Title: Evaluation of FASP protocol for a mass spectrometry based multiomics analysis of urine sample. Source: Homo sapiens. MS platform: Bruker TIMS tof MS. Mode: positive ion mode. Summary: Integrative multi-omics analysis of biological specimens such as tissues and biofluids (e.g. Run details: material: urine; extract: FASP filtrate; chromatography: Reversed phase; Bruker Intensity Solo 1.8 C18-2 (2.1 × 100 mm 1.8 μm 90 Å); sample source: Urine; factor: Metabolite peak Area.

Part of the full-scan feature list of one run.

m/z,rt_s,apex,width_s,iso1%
348.233,383,7.0e3,4,15
269.055,383,6.9e3,6,-
166.084,383,6.7e3,13,-
314.155,383,4.2e3,5,26
354.150,383,3.9e3,5,19
382.108,383,3.3e3,5,28
333.077,383,2.6e3,6,-
180.009,383,2.4e3,6,-
396.122,383,2.4e3,6,-
175.145,383,2.1e3,5,-
283.124,383,1.9e3,6,-
135.053,383,7.0e3,7,-
293.055,383,2.7e3,6,-
362.212,383,1.9e3,8,-
203.040,384,5.5e3,5,-
328.156,384,5.3e3,5,22
311.129,384,4.8e3,5,19
251.045,384,4.7e3,5,16
333.046,384,4.7e3,5,21
130.048,384,3.5e3,7,-
269.109,384,3.1e3,5,22
318.096,384,2.8e3,4,-
453.154,384,1.9e3,5,-
350.080,384,1.8e3,7,35
162.020,385,6.9e3,6,-
409.155,385,4.9e3,15,-
309.052,385,3.7e3,9,-
330.223,385,2.3e3,5,-
152.068,385,4.4e3,6,-
328.098,385,4.1e3,6,19
116.069,385,3.0e3,24,-
195.110,385,2.1e3,6,-
227.135,386,3.0e3,6,-
449.154,386,2.3e3,6,-
182.061,386,2.2e3,7,-
233.125,386,2.0e3,10,-
326.192,386,1.9e3,6,-
207.062,386,8.0e3,6,17
279.097,386,5.6e3,5,17
76.038,386,1.9e3,8,-
